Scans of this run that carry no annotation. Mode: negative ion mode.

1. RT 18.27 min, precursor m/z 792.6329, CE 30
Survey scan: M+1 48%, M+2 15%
141.0169 / 999

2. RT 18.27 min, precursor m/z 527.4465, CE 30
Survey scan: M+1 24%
527.4467 / 999
61.9883 / 107
121.0301 / 95
116.1555 / 77

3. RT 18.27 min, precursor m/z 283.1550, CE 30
201.0259 / 999
283.1562 / 894

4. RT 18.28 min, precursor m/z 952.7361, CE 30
267.2345 / 999
952.7369 / 255

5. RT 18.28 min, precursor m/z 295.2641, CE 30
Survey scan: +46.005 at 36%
295.2645 / 999
117.0264 / 190
75.0183 / 185
254.7523 / 180
261.9457 / 166

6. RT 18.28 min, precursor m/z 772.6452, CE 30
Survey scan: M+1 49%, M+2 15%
121.0294 / 999
651.6136 / 765
122.0327 / 159
650.6109 / 140
652.6196 / 81

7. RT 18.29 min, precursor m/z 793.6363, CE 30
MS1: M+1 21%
141.0168 / 999
142.0202 / 92

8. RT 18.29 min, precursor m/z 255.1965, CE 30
255.1987 / 999
76.9354 / 95

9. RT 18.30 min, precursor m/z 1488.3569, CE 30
588.7531 / 999
467.3138 / 909
524.9648 / 890
168.8033 / 870

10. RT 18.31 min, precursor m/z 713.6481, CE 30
653.6234 / 999
652.6178 / 131
411.4021 / 121
423.4038 / 105
410.3985 / 87
253.2173 / 82
422.4000 / 66
654.6282 / 63
651.6143 / 52
368.3621 / 50
367.3595 / 49
254.2202 / 45

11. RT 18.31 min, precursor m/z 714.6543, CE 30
654.6290 / 999
653.6185 / 140
652.6189 / 115
423.4048 / 103
411.4040 / 100
412.4078 / 93
254.2210 / 85
424.4091 / 76
410.3987 / 66
253.2179 / 61
618.6151 / 57
368.3632 / 54
655.6327 / 41

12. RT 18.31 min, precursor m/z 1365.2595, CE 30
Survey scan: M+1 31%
651.6107 / 999
652.6122 / 638
650.6115 / 352
653.6226 / 220
998.4796 / 126
476.8423 / 122
641.6743 / 119
1110.1685 / 114

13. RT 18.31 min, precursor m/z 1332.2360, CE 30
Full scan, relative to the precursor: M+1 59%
650.6074 / 999
177.8263 / 105
383.8734 / 99
303.2282 / 99
152.9828 / 97

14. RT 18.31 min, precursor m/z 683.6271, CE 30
397.3680 / 999
398.3720 / 981
623.6094 / 879
441.4166 / 658
453.4104 / 479
352.3670 / 412
75.9606 / 365
351.3636 / 312
440.4127 / 275
452.4104 / 216
253.2174 / 212
241.2179 / 201
396.3860 / 192
380.3750 / 188
379.3755 / 165
254.2202 / 158
622.6038 / 150
423.4006 / 149
242.2219 / 119
115.9467 / 106
97.1123 / 102

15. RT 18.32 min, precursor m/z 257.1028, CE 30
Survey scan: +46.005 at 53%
257.1039 / 999
195.1046 / 706

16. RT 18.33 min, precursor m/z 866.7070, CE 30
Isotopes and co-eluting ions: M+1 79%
215.0923 / 999
219.1429 / 110
444.9863 / 83

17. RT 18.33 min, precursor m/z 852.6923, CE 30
201.0768 / 999
201.1134 / 441
200.9465 / 247
821.3199 / 223

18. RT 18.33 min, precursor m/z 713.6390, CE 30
653.6234 / 999
652.6164 / 137
423.4036 / 133
411.4036 / 131
410.3990 / 94
253.2166 / 78
651.6097 / 77
368.3612 / 64
654.6257 / 60
254.2206 / 59
422.3994 / 58
617.6089 / 53
367.3634 / 50
635.6138 / 40

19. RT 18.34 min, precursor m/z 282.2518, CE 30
282.2522 / 999
201.0279 / 89
133.5043 / 82
192.6714 / 79
141.1699 / 75
273.5162 / 70
104.2563 / 66
174.2354 / 66
63.1379 / 63

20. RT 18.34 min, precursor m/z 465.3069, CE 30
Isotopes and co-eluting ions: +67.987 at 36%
59.0139 / 999
405.2873 / 296
227.0395 / 96

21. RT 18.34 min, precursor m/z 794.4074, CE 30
141.0169 / 999
143.0355 / 188
142.0207 / 112
143.0223 / 72
276.1570 / 56
650.6276 / 54
173.0459 / 53
118.0198 / 45

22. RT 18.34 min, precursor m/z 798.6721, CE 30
145.0514 / 999
112.9859 / 898
87.0087 / 584
573.7362 / 271

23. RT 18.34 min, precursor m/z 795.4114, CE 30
141.0168 / 999
143.0356 / 389
269.7507 / 173
475.4695 / 156

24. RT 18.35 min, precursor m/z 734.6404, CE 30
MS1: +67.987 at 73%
83.0251 / 999
676.6199 / 443
134.0869 / 361
112.9861 / 341

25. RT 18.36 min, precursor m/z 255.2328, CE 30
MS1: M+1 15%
255.2326 / 999
87.0086 / 6

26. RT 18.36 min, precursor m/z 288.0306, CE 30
59.0138 / 999
227.9731 / 155
203.9731 / 116
185.9628 / 51

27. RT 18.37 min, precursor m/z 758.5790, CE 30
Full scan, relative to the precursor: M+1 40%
303.2327 / 999
682.6367 / 860
152.9963 / 343
277.2209 / 238
562.0060 / 182
304.2361 / 178
166.0560 / 166
354.8199 / 165
632.6024 / 159
284.2715 / 156
202.9715 / 151
226.8350 / 140

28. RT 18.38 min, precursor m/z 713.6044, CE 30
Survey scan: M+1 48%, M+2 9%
653.6242 / 999
652.6185 / 217
411.4044 / 120
410.3987 / 93
423.4032 / 91
253.2161 / 73
422.4026 / 67
651.6136 / 59
100.9333 / 56
368.3613 / 50
654.6279 / 47
254.2206 / 46
367.3605 / 46

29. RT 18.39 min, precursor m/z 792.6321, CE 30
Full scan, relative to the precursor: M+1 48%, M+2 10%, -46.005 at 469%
141.0166 / 999
540.3936 / 137
257.1407 / 124
250.8297 / 118
539.3958 / 114

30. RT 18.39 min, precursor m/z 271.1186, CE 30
271.1189 / 999
59.0140 / 347

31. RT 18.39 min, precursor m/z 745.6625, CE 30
685.6509 / 999
281.2512 / 200
684.6384 / 165
410.6997 / 165
315.0933 / 159
404.2959 / 154

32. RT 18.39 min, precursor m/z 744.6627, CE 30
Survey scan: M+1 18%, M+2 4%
365.2470 / 999
211.3420 / 926
84.1428 / 915
83.1234 / 899
171.8128 / 880
333.6124 / 862

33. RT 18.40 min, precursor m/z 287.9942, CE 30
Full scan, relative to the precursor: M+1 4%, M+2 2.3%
59.0138 / 999
60.0173 / 102
228.9771 / 74
204.9752 / 71

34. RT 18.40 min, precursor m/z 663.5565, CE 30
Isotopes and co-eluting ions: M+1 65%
122.2706 / 999
310.4065 / 896
77.3763 / 890
410.3140 / 885

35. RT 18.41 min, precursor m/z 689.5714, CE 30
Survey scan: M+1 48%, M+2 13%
571.6937 / 999
94.9947 / 916
164.4505 / 844
376.6295 / 800
94.4138 / 775
295.6257 / 767
124.3214 / 763
133.4889 / 751

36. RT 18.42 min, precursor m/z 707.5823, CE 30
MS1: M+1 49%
618.5832 / 999
448.1269 / 221
541.8660 / 215
596.4823 / 207

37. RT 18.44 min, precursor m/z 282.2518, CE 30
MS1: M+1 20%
282.2523 / 999
201.0257 / 150
83.0507 / 81
237.9833 / 64
68.9675 / 63

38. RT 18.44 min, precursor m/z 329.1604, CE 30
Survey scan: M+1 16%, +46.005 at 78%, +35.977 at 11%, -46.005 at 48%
59.0139 / 999
329.1632 / 869
95.8179 / 246
113.4442 / 245
113.9305 / 232
51.5375 / 232

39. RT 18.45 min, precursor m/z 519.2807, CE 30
193.7475 / 999
58.0994 / 894
339.5810 / 879
159.7645 / 854
85.9827 / 839

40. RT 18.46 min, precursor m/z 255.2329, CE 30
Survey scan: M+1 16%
255.2326 / 999
173.0455 / 10

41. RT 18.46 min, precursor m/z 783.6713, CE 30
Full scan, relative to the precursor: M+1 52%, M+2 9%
158.9762 / 999
153.5597 / 853
236.6087 / 799
149.4414 / 795
239.3108 / 741

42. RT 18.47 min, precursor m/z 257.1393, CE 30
257.1414 / 999
87.0089 / 782
168.9154 / 409
137.0606 / 393
216.1844 / 366

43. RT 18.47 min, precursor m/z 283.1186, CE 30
201.0258 / 999

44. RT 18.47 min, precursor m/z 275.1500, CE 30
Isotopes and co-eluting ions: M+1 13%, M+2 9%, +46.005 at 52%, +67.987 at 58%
275.1519 / 999
59.0139 / 801
87.0087 / 488
242.8051 / 428

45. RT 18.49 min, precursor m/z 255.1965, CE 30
255.1986 / 999
211.1334 / 77

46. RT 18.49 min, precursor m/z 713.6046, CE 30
653.6279 / 999
652.6286 / 84
203.0519 / 75
171.9223 / 75
664.6605 / 74

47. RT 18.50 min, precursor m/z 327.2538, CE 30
327.2564 / 999
59.0138 / 609
87.0091 / 308
220.8727 / 260
117.1000 / 225

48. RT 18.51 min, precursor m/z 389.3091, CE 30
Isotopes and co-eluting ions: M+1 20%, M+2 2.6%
59.0139 / 999

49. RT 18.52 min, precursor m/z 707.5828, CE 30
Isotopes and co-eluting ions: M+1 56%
158.9751 / 999
77.9160 / 755
513.5873 / 655
436.1213 / 650
503.2695 / 563
100.9334 / 557

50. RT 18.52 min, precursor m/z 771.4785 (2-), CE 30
303.2331 / 999
304.2359 / 168
439.2264 / 144
152.9957 / 128

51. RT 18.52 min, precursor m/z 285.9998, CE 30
59.0139 / 999
136.5914 / 182

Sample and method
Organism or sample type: Caenorhabditis elegans
MS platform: Thermo Orbitrap ID-X Tribrid
Run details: time: day 1 adult; method: negative mode lipidomics, C18; medium: NGM plates with OP50, 51 mM NaCl; genotype: osm-8(dr170) ptr-23(dr180) double mutant; material: whole worms (day 1 adults); chromatography: Reversed phase; Thermo Accucore Vanquish C18+ UHPLC (100 x 2.1mm, 1.5um)
Project: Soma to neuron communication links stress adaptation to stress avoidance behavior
